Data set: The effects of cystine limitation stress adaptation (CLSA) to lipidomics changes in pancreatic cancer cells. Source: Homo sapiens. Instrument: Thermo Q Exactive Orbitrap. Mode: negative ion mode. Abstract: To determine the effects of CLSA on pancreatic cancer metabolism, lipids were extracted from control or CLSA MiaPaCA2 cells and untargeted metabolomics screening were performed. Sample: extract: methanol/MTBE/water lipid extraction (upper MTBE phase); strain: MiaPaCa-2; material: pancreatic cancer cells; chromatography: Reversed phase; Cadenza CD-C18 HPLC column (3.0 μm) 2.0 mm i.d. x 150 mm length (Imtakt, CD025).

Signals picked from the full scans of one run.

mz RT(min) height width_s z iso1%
241.0722 10.61 2.6e5 17 - -
535.2399 10.61 2.6e5 14 - -
321.1195 10.61 2.6e5 32 - -
533.2604 10.61 2.6e5 18 - -
229.9375 10.61 2.5e5 17 - -
547.2394 10.61 2.4e5 30 - -
389.1458 10.61 2.4e5 31 - -
377.1822 10.61 2.4e5 12 - -
423.1882 10.61 2.4e5 21 - -
407.1566 10.61 2.4e5 21 - -
375.2031 10.61 1.8e5 21 - -
435.2242 10.61 1.5e5 27 - -
307.0957 10.61 1.5e5 22 - -
445.1717 10.61 1.5e5 31 - -
363.1301 10.61 1.5e5 34 - -
420.1516 10.61 1.4e5 32 - -
231.1241 10.61 1.4e5 21 - -
317.0881 10.61 1.4e5 17 - -
258.9160 10.61 1.4e5 27 - -
332.9222 10.61 1.4e5 21 - -
611.2948 10.61 1.3e5 34 - -
431.2292 10.61 1.3e5 30 - -
366.1413 10.61 1.3e5 27 - -
283.1917 10.61 1.3e5 24 - -
565.2517 10.61 1.3e5 25 - -
355.1411 10.61 1.3e5 9 - -
165.0201 10.61 1.2e5 27 - -
473.2033 10.61 1.2e5 29 - -
233.1035 10.61 1.1e5 44 - -
285.2073 10.61 1.1e5 14 - -
415.1957 10.61 1.1e5 32 - -
327.1453 10.61 1.1e5 29 - -
365.1460 10.61 1.1e5 34 - -
507.2456 10.61 1.0e5 22 - -
285.1709 10.61 1.0e5 24 - -
577.2883 10.61 9.9e4 34 - -
575.2724 10.61 9.8e4 34 - -
369.1329 10.61 9.8e4 14 - -
275.1501 10.61 9.7e4 34 - -
289.1657 10.61 8.8e4 34 - -
341.1610 10.61 8.7e4 29 - -
453.1983 10.61 8.5e4 24 - -
313.2388 10.61 8.1e4 32 - -
468.1728 10.61 7.9e4 27 - -
306.1280 10.61 7.7e4 34 - -
283.1552 10.61 7.3e4 32 - -
363.1667 10.67 6.6e5 21 1 15
493.2293 10.67 6.3e5 18 - -
261.0980 10.67 5.8e5 27 - -
257.1034 10.67 5.7e5 32 - -
477.2345 10.67 5.7e5 18 - -
481.2298 10.67 5.4e5 12 - -
447.2243 10.67 5.4e5 24 - -
315.1454 10.67 5.3e5 24 - -
316.9484 10.67 5.3e5 27 - -
479.2141 10.67 5.2e5 24 - -
189.0413 10.67 5.2e5 18 - -
475.2191 10.67 5.2e5 18 - -
391.1981 10.67 5.0e5 21 - -
187.0620 10.67 5.0e5 21 - -
241.1085 10.67 5.0e5 29 - -
333.1560 10.67 5.0e5 30 - -
452.1777 10.67 4.9e5 27 1 31
227.0930 10.67 4.8e5 22 - -
275.1136 10.67 4.6e5 21 - -
217.0723 10.67 4.6e5 21 - -
271.0824 10.67 4.6e5 12 - -
259.0823 10.67 4.6e5 27 - -
433.2086 10.67 4.6e5 18 - -
377.1460 10.67 4.5e5 24 - -
447.1880 10.67 4.4e5 24 - -
215.0568 10.67 4.4e5 14 - -
203.0569 10.67 4.3e5 21 - -
187.9427 10.67 4.3e5 18 - -
437.2035 10.67 4.2e5 18 - -
315.1088 10.67 4.1e5 21 - -
521.2607 10.67 4.1e5 21 - -
347.1715 10.67 4.0e5 24 - -
335.1352 10.67 4.0e5 24 - -
229.0722 10.67 4.0e5 21 - -
245.0668 10.67 3.8e5 21 - -
159.0308 10.67 3.7e5 14 - -
373.1874 10.67 3.7e5 24 - -
229.1085 10.67 3.5e5 32 - -
357.2805 10.67 3.4e5 12 - -
405.2135 10.67 3.4e5 19 - -
283.1188 10.67 3.4e5 17 - -
343.1403 10.67 3.3e5 18 - -
505.2291 10.67 3.3e5 21 - -
431.1929 10.67 3.3e5 19 - -
175.0620 10.67 3.3e5 21 - -
321.1559 10.67 3.2e5 21 - -
185.0463 10.67 3.1e5 17 - -
206.9706 10.67 3.1e5 12 - -
364.1255 10.67 3.1e5 17 - -
421.2088 10.67 3.1e5 21 - -
349.1510 10.67 3.1e5 24 - -
220.9686 10.67 3.1e5 21 - -
359.1351 10.67 3.0e5 24 - -
449.2035 10.67 3.0e5 24 - -
519.2447 10.67 3.0e5 15 - -
308.0991 10.67 2.9e5 21 - -
387.2028 10.67 2.9e5 15 - -
401.1824 10.67 2.8e5 17 - -
567.3529 10.67 2.8e5 10 - -
553.2501 10.67 2.7e5 14 1 48
465.2345 10.67 2.7e5 27 - -
526.2146 10.67 2.7e5 21 - -
463.1830 10.67 2.7e5 19 - -
275.0773 10.67 2.7e5 19 - -
287.2229 10.67 2.7e5 21 - -
323.2207 10.67 2.5e5 14 - -
285.0982 10.67 2.2e5 26 - -
361.1872 10.67 1.6e5 15 - -
535.2757 10.67 1.5e5 25 - -
371.1717 10.67 1.4e5 24 - -
465.1985 10.67 1.4e5 39 - -
623.2948 10.67 1.4e5 25 - -
156.9973 10.67 1.4e5 12 - -
306.0835 10.67 1.4e5 24 - -
424.1467 10.67 1.4e5 21 - -
320.0989 10.67 1.3e5 18 - -
479.2506 10.67 1.3e5 12 - -
472.8829 10.67 1.3e5 27 - -
401.1456 10.67 1.3e5 26 - -
489.2347 10.67 1.3e5 18 - -
227.0563 10.67 1.3e5 29 - -
429.1773 10.67 1.2e5 29 - -
253.1085 10.67 1.2e5 32 - -
349.1145 10.67 1.2e5 24 - -
322.0782 10.67 1.2e5 15 - -
478.1937 10.67 1.2e5 32 - -
257.0670 10.67 1.2e5 17 - -
579.3039 10.67 1.2e5 18 - -
503.2500 10.67 1.2e5 21 - -
509.2607 10.67 1.1e5 27 - -
269.1394 10.67 1.1e5 18 - -
385.1896 10.67 1.1e5 15 - -
451.2192 10.67 1.1e5 30 - -
379.1978 10.67 1.1e5 21 - -
563.2723 10.67 1.1e5 24 - -
415.1611 10.67 1.0e5 44 - -
475.1821 10.67 1.0e5 32 - -
293.1761 10.67 1.0e5 26 - -
517.2291 10.67 9.9e4 35 - -
351.1218 10.67 9.8e4 17 - -
327.1090 10.67 9.5e4 24 - -
519.2085 10.67 9.5e4 28 - -
555.2683 10.67 9.4e4 15 - -
366.1047 10.67 9.0e4 24 - -
609.2798 10.67 9.0e4 32 - -
297.0987 10.67 8.9e4 29 - -
563.2359 10.67 8.4e4 34 - -
449.2399 10.67 7.6e4 24 - -
323.1352 10.67 7.3e4 32 - -
487.2556 10.67 6.9e4 19 - -
537.4891 10.72 6.0e5 12 - -
247.0826 10.72 5.5e5 379 - -
287.1138 10.72 5.4e5 29 - -
408.1515 10.72 4.9e5 24 - -
319.1403 10.72 4.4e5 30 - -
350.1098 10.72 4.3e5 24 - -
299.1140 10.72 4.2e5 32 - -
334.1146 10.72 3.7e5 24 - -
289.0931 10.72 3.4e5 30 - -
378.1408 10.72 3.3e5 24 - -
199.0619 10.72 3.2e5 30 - -
231.0515 10.72 2.9e5 12 - -
477.1984 10.72 2.8e5 24 - -
336.1304 10.72 2.4e5 15 - -
473.2829 10.72 2.3e5 19 - -
331.1766 10.72 2.2e5 21 - -
336.0939 10.72 2.1e5 21 - -
345.1197 10.72 2.1e5 30 - -
365.1822 10.72 2.0e5 12 - -
445.2087 10.72 2.0e5 29 - -
338.1098 10.72 1.9e5 21 - -
319.1040 10.72 1.8e5 22 - -
440.1779 10.72 1.6e5 24 - -
466.1933 10.72 1.5e5 24 - -
425.1591 10.72 1.3e5 18 - -
318.0834 10.72 1.0e5 14 - -
147.0309 10.72 9.2e4 19 - -
348.1301 10.72 9.2e4 24 - -
419.0330 10.72 7.7e4 47 - -
309.1114 10.72 6.5e4 19 - -
436.1824 10.76 4.0e5 24 - -
392.1557 10.76 3.4e5 12 - -
381.1752 10.76 3.3e5 22 - -
352.1254 10.76 2.9e5 24 - -
450.1986 10.76 2.3e5 27 - -
417.2131 10.76 2.3e5 19 - -
476.8768 10.76 2.2e5 19 - -
394.1359 10.76 2.2e5 27 - -
422.1671 10.76 2.0e5 34 - -
189.0776 10.76 1.9e5 25 - -
461.2399 10.76 1.9e5 27 - -
464.1781 10.76 1.8e5 32 - -
421.1721 10.76 1.8e5 21 - -
164.9578 10.76 1.7e5 24 - -
